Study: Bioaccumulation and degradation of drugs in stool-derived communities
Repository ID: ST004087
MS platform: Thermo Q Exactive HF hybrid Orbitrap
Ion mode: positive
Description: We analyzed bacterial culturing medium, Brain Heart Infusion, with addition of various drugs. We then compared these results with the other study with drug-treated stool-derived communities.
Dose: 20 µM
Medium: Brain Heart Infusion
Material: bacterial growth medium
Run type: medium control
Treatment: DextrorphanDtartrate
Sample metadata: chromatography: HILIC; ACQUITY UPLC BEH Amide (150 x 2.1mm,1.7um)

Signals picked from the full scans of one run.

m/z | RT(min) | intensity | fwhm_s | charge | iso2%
336.1918 | 2.27 | 1.0e6 | 9 | - | -
427.2077 | 2.27 | 8.3e5 | 2 | - | -
235.1439 | 2.27 | 8.0e5 | 2 | - | -
110.0716 | 2.27 | 7.0e5 | 2 | - | -
417.2164 | 2.27 | 6.7e5 | 5 | - | -
223.1074 | 2.27 | 4.9e5 | 2 | - | -
260.1427 | 2.28 | 4.2e6 | 2 | - | -
84.0812 | 2.28 | 3.3e6 | 2 | - | -
216.0978 | 2.28 | 3.1e6 | 3 | - | -
477.2377 | 2.28 | 2.2e6 | 3 | - | -
116.0708 | 2.28 | 2.2e6 | 3 | - | -
215.1390 | 2.28 | 2.0e6 | 2 | - | -
196.0968 | 2.28 | 1.3e6 | 3 | - | -
268.2020 | 2.28 | 1.2e6 | 2 | - | -
213.1597 | 2.28 | 1.2e6 | 3 | - | -
217.1181 | 2.28 | 1.0e6 | 2 | - | -
86.9090 | 2.28 | 5.9e5 | 2 | - | -
189.1133 | 2.28 | 5.9e5 | 2 | - | -
201.1235 | 2.28 | 4.2e5 | 2 | - | -
409.1871 | 2.28 | 3.0e6 | 2 | - | -
591.2905 | 2.28 | 2.6e6 | 3 | 1 | -
553.3348 | 2.28 | 2.5e6 | 4 | 1 | -
247.0593 | 2.28 | 2.0e6 | 2 | - | -
269.1260 | 2.28 | 1.9e6 | 2 | - | -
589.3339 | 2.28 | 1.4e6 | 2 | - | -
96.3098 | 2.28 | 1.3e6 | 2 | - | -
515.1937 | 2.28 | 1.2e6 | 2 | - | -
96.3117 | 2.28 | 9.8e5 | 2 | - | -
712.4144 | 2.28 | 5.9e5 | 3 | - | -
159.0917 | 2.29 | 3.9e6 | 2 | - | -
91.0546 | 2.29 | 3.6e6 | 2 | - | -
144.0809 | 2.29 | 3.3e6 | 2 | - | -
132.0809 | 2.29 | 2.7e6 | 2 | - | -
166.6878 | 2.29 | 2.4e6 | 2 | - | -
190.0862 | 2.29 | 1.8e6 | 2 | - | -
145.1083 | 2.29 | 1.8e6 | 2 | - | -
315.1819 | 2.29 | 1.8e6 | 2 | - | -
332.2182 | 2.29 | 1.7e6 | 3 | - | -
206.0945 | 2.29 | 1.6e6 | 2 | - | -
77.0394 | 2.29 | 1.3e6 | 2 | - | -
146.1652 | 2.29 | 1.3e6 | 3 | - | -
370.1738 | 2.29 | 1.1e6 | 2 | - | -
93.0702 | 2.29 | 1.0e6 | 2 | - | -
354.9415 | 2.29 | 9.6e5 | 2 | - | -
119.0731 | 2.29 | 8.4e5 | 2 | - | -
320.1719 | 2.29 | 7.7e5 | 2 | - | -
121.0649 | 2.29 | 7.4e5 | 2 | - | -
535.0890 | 2.29 | 7.2e5 | 2 | - | -
240.1453 | 2.29 | 5.8e5 | 2 | - | -
256.0520 | 2.29 | 4.9e5 | 3 | - | -
282.0487 | 2.30 | 3.8e6 | 3 | - | -
457.1963 | 2.30 | 3.0e6 | 2 | - | -
130.0652 | 2.30 | 2.4e6 | 2 | - | -
283.0069 | 2.30 | 2.1e6 | 2 | - | -
484.0438 | 2.30 | 2.0e6 | 2 | - | -
165.4859 | 2.30 | 1.8e6 | 2 | - | -
121.0779 | 2.30 | 1.6e6 | 2 | - | -
315.9307 | 2.30 | 1.5e6 | 2 | - | -
207.1128 | 2.30 | 1.3e6 | 2 | - | -
114.8930 | 2.30 | 1.1e6 | 3 | - | -
112.8960 | 2.30 | 3.6e6 | 3 | - | -
252.0458 | 2.30 | 1.8e6 | 3 | - | -
244.0929 | 2.30 | 1.6e6 | 2 | - | -
437.2165 | 2.30 | 1.4e6 | 4 | - | -
112.0508 | 2.30 | 1.2e6 | 2 | - | -
545.1177 | 2.30 | 8.6e5 | 2 | - | -
297.1328 | 2.30 | 6.8e5 | 2 | - | -
60.4991 | 2.30 | 6.2e5 | 2 | - | -
409.9212 | 2.31 | 3.7e6 | 2 | - | -
528.9947 | 2.31 | 2.1e6 | 2 | - | -
471.2009 | 2.31 | 1.7e6 | 3 | - | -
124.9228 | 2.31 | 1.7e6 | 2 | - | -
114.0915 | 2.31 | 1.7e6 | 8 | - | -
201.0889 | 2.31 | 1.3e6 | 3 | - | -
602.3663 | 2.31 | 9.5e5 | 2 | - | -
208.8840 | 2.31 | 5.5e5 | 2 | - | -
206.8859 | 2.32 | 3.0e6 | 3 | - | -
433.2448 | 2.32 | 2.2e6 | 3 | 1 | -
404.1352 | 2.32 | 1.9e6 | 3 | - | -
411.0489 | 2.32 | 1.8e6 | 2 | - | -
399.2605 | 2.32 | 1.8e6 | 5 | - | -
302.1501 | 2.32 | 1.5e6 | 3 | - | -
117.1025 | 2.32 | 1.5e6 | 3 | - | -
377.0641 | 2.32 | 4.6e6 | 2 | - | -
290.8473 | 2.32 | 4.6e6 | 3 | - | -
375.9365 | 2.32 | 4.4e6 | 2 | - | -
265.1118 | 2.32 | 3.3e6 | 3 | - | -
293.9735 | 2.32 | 1.5e6 | 2 | - | -
459.8986 | 2.32 | 1.5e6 | 2 | - | -
292.8457 | 2.32 | 1.4e6 | 2 | - | -
345.1846 | 2.32 | 1.2e6 | 2 | - | -
79.9901 | 2.32 | 9.1e5 | 3 | - | -
587.3202 | 2.32 | 5.9e5 | 2 | - | -
131.6775 | 2.33 | 2.1e6 | 1 | - | -
461.0269 | 2.33 | 2.1e6 | 2 | - | -
87.0939 | 2.33 | 1.8e6 | 2 | - | -
427.2192 | 2.33 | 1.7e6 | 2 | - | -
465.1750 | 2.33 | 1.5e6 | 2 | - | -
301.0954 | 2.33 | 1.2e6 | 5 | - | -
544.9885 | 2.33 | 1.2e6 | 2 | - | -
377.9350 | 2.33 | 1.1e6 | 2 | - | -
543.8603 | 2.33 | 9.2e5 | 2 | - | -
403.1496 | 2.33 | 7.6e5 | 2 | - | -
469.1884 | 2.33 | 6.1e5 | 3 | - | -
461.8969 | 2.33 | 5.5e5 | 2 | - | -
441.2351 | 2.33 | 4.7e5 | 3 | - | -
173.1286 | 2.34 | 2.4e6 | 2 | - | -
242.1613 | 2.34 | 1.6e6 | 4 | - | -
524.3083 | 2.34 | 1.4e6 | 4 | - | -
431.2325 | 2.34 | 1.4e6 | 4 | - | -
226.1302 | 2.34 | 1.2e6 | 2 | - | -
195.1606 | 2.34 | 1.2e6 | 2 | - | -
488.0965 | 2.34 | 5.8e5 | 2 | - | -
562.2646 | 2.34 | 4.3e5 | 3 | - | -
209.1285 | 2.34 | 2.6e6 | 2 | - | -
389.0283 | 2.34 | 6.0e5 | 2 | - | -
295.1654 | 2.35 | 2.3e6 | 3 | - | -
305.0666 | 2.35 | 1.6e6 | 3 | - | -
548.3067 | 2.35 | 7.9e5 | 4 | - | -
728.4074 | 2.35 | 6.5e5 | 3 | - | -
333.1210 | 2.35 | 5.6e5 | 2 | - | -
586.2627 | 2.35 | 3.7e5 | 2 | - | -
196.0969 | 2.36 | 2.3e6 | 2 | - | -
132.1126 | 2.36 | 2.2e6 | 4 | - | -
618.2595 | 2.36 | 1.4e6 | 3 | - | -
300.0416 | 2.36 | 1.4e6 | 2 | - | -
360.1917 | 2.36 | 1.3e6 | 2 | - | -
230.1520 | 2.36 | 9.8e5 | 2 | - | -
359.2290 | 2.36 | 8.0e5 | 3 | - | -
235.1190 | 2.36 | 7.0e5 | 2 | - | -
607.3818 | 2.36 | 6.8e5 | 2 | - | -
88.1125 | 2.36 | 6.5e5 | 5 | - | -
391.2077 | 2.36 | 5.4e5 | 2 | - | -
656.2147 | 2.36 | 5.3e5 | 2 | - | -
89.0601 | 2.36 | 3.7e5 | 2 | - | -
203.2232 | 2.36 | 4.2e6 | 3 | 1 | -
69.0703 | 2.36 | 3.9e6 | 2 | - | -
330.1659 | 2.36 | 3.8e6 | 4 | 1 | -
550.7928 | 2.36 | 1.5e6 | 2 | 2 | -
588.3502 | 2.36 | 1.5e6 | 2 | 1 | -
711.3606 | 2.36 | 1.5e6 | 2 | 2 | -
631.3456 | 2.36 | 1.4e6 | 2 | 1 | -
569.7700 | 2.36 | 1.2e6 | 3 | 2 | -
562.2906 | 2.36 | 9.4e5 | 2 | - | -
384.1896 | 2.36 | 6.8e5 | 2 | - | -
292.1655 | 2.36 | 6.1e5 | 2 | - | -
114.0664 | 2.36 | 6.1e5 | 4 | - | -
803.4418 | 2.36 | 6.0e5 | 2 | - | -
164.1363 | 2.36 | 5.9e5 | 3 | - | -
150.0584 | 2.36 | 4.8e5 | 2 | - | -
600.2462 | 2.36 | 4.6e5 | 2 | - | -
120.0655 | 2.36 | 3.4e5 | 2 | - | -
144.1019 | 2.37 | 3.0e6 | 2 | - | -
233.0436 | 2.37 | 2.1e6 | 1 | - | -
368.1221 | 2.37 | 1.7e6 | 2 | - | -
270.1562 | 2.37 | 1.5e6 | 2 | - | -
160.0969 | 2.37 | 1.4e6 | 2 | - | -
239.1139 | 2.37 | 1.3e6 | 2 | - | -
479.2978 | 2.37 | 1.2e6 | 2 | - | -
397.1852 | 2.37 | 7.8e5 | 2 | - | -
669.3009 | 2.37 | 6.6e5 | 2 | - | -
776.9066 | 2.37 | 4.8e5 | 2 | - | -
197.1286 | 2.37 | 4.4e5 | 2 | - | -
463.2551 | 2.37 | 4.2e5 | 3 | - | -
186.1490 | 2.37 | 3.5e5 | 2 | - | -
838.4456 | 2.38 | 4.5e6 | 2 | 1 | -
132.0927 | 2.38 | 2.9e6 | 2 | - | -
360.1321 | 2.38 | 2.8e6 | 2 | - | -
182.0812 | 2.38 | 2.8e6 | 2 | - | -
461.2606 | 2.38 | 2.0e6 | 2 | - | -
356.1583 | 2.38 | 2.0e6 | 2 | - | -
212.1394 | 2.38 | 1.8e6 | 2 | - | -
876.4015 | 2.38 | 8.8e5 | 2 | - | -
751.3658 | 2.38 | 6.9e5 | 2 | - | -
324.0956 | 2.38 | 5.7e5 | 2 | - | -
585.2526 | 2.38 | 5.2e5 | 2 | - | -
320.1637 | 2.38 | 4.1e6 | 2 | - | -
275.1714 | 2.38 | 4.0e6 | 2 | - | -
617.3292 | 2.38 | 2.6e6 | 2 | 1 | -
318.2023 | 2.38 | 2.2e6 | 2 | - | -
614.3063 | 2.38 | 1.8e6 | 5 | - | -
358.1199 | 2.38 | 1.8e6 | 2 | - | -
227.1520 | 2.38 | 1.2e6 | 2 | - | -
221.0920 | 2.38 | 1.2e6 | 1 | - | -
379.2075 | 2.38 | 1.1e6 | 2 | - | -
366.2023 | 2.38 | 9.5e5 | 3 | - | -
258.1240 | 2.38 | 8.0e5 | 2 | - | -
403.2555 | 2.38 | 5.1e5 | 4 | - | -
329.1818 | 2.39 | 4.0e6 | 2 | - | -
553.2985 | 2.39 | 4.0e6 | 2 | 1 | -
326.2075 | 2.39 | 3.7e6 | 3 | - | -
821.4402 | 2.39 | 2.4e6 | 3 | - | -
346.2340 | 2.39 | 2.0e6 | 3 | - | -
859.3952 | 2.39 | 1.9e6 | 1 | - | -
104.0708 | 2.39 | 1.6e6 | 3 | - | -
591.2540 | 2.39 | 1.6e6 | 1 | - | -
199.1078 | 2.39 | 1.1e6 | 1 | - | -
249.1269 | 2.40 | 3.9e6 | 3 | - | -
117.7279 | 2.40 | 3.7e6 | 3 | - | -
118.4487 | 2.40 | 3.5e6 | 3 | - | -
